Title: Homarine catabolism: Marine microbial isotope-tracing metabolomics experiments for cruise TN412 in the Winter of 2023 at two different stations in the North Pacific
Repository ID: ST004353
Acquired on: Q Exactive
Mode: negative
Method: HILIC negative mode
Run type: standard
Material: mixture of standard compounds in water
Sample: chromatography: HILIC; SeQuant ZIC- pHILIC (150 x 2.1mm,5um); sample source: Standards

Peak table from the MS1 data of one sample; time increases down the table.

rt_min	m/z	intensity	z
18.55	118.008	3.0e4	-
18.55	120.971	2.5e4	-
18.56	61.036	6.5e4	-
18.58	133.051	9.4e4	-
18.58	125.035	5.6e4	-
18.58	149.046	5.1e4	-
18.58	157.011	4.7e4	-
18.58	228.070	3.0e4	-
18.59	82.960	4.2e4	-
18.59	146.024	3.1e4	-
18.61	145.051	1.8e5	-
18.61	119.024	3.7e4	-
18.61	274.945	3.7e4	-
18.61	174.940	3.5e4	-
18.61	118.926	3.4e4	-
18.62	214.080	1.6e5	-
18.62	184.937	7.0e4	-
18.62	80.916	3.3e4	-
18.62	96.976	2.7e4	-
18.64	137.940	2.0e5	-
18.64	145.097	1.4e5	-
18.64	117.928	1.2e5	-
18.64	257.948	4.0e4	-
18.64	261.913	3.8e4	-
18.64	102.055	3.5e4	-
18.64	226.901	3.3e4	-
18.67	96.969	5.0e4	-
18.67	354.882	4.4e4	-
18.67	283.630	4.0e4	-
18.67	96.008	3.4e4	-
18.67	221.938	3.3e4	-
18.67	203.089	3.1e4	-
18.69	99.019	5.6e4	-
18.69	221.439	4.3e4	-
18.69	254.924	4.2e4	-
18.70	148.051	1.4e5	-
18.70	66.009	1.0e5	-
18.70	108.019	7.2e4	-
18.70	121.040	4.0e4	-
18.70	114.019	3.6e4	-
18.70	112.985	2.5e4	-
18.72	148.961	1.4e5	-
18.72	82.029	1.4e5	-
18.72	65.997	7.6e4	-
18.72	138.066	5.8e4	-
18.72	147.067	4.7e4	-
18.72	288.958	3.7e4	-
18.72	221.943	3.6e4	-
18.73	100.039	2.8e4	-
18.75	220.938	6.9e4	-
18.75	139.937	3.9e4	-
18.75	237.124	3.3e4	-
18.78	61.027	8.0e4	-
18.80	187.958	3.7e4	-
18.80	264.911	2.6e4	-
18.81	256.424	4.2e4	-
18.81	194.970	3.3e4	-
18.83	347.882	3.7e4	-
18.83	250.922	3.7e4	-
18.83	212.876	3.1e4	-
18.83	318.887	3.0e4	-
18.84	221.445	5.2e4	-
18.84	253.925	4.3e4	-
18.84	257.948	4.0e4	-
18.84	115.003	3.0e4	-
18.84	78.918	3.0e4	-
18.84	156.942	2.9e4	-
18.86	148.051	2.0e5	-
18.86	136.051	1.8e5	-
18.86	122.035	1.8e5	-
18.86	145.051	1.6e5	-
18.86	163.062	1.6e5	-
18.86	121.051	1.6e5	-
18.86	105.045	1.6e5	-
18.86	120.056	1.6e5	-
18.86	82.040	1.3e5	-
18.86	81.045	1.2e5	-
18.86	130.040	1.2e5	-
18.86	82.029	1.2e5	-
18.86	95.024	1.1e5	-
18.86	121.040	1.0e5	-
18.86	110.035	9.8e4	-
18.86	159.067	7.6e4	-
18.86	109.941	6.6e4	-
18.86	162.067	6.2e4	-
18.86	137.035	4.4e4	-
18.86	134.960	2.3e4	-
18.87	158.963	4.3e4	-
18.87	254.425	3.8e4	-
18.87	123.986	2.5e4	-
18.89	312.896	4.3e4	-
18.89	337.906	3.7e4	-
18.89	151.039	3.0e4	-
18.90	87.044	2.0e5	-
18.90	146.024	4.2e4	-
18.90	207.948	4.1e4	-
18.90	258.944	3.5e4	-
18.90	221.937	3.2e4	-
18.90	188.459	3.0e4	-
18.92	214.080	1.4e5	-
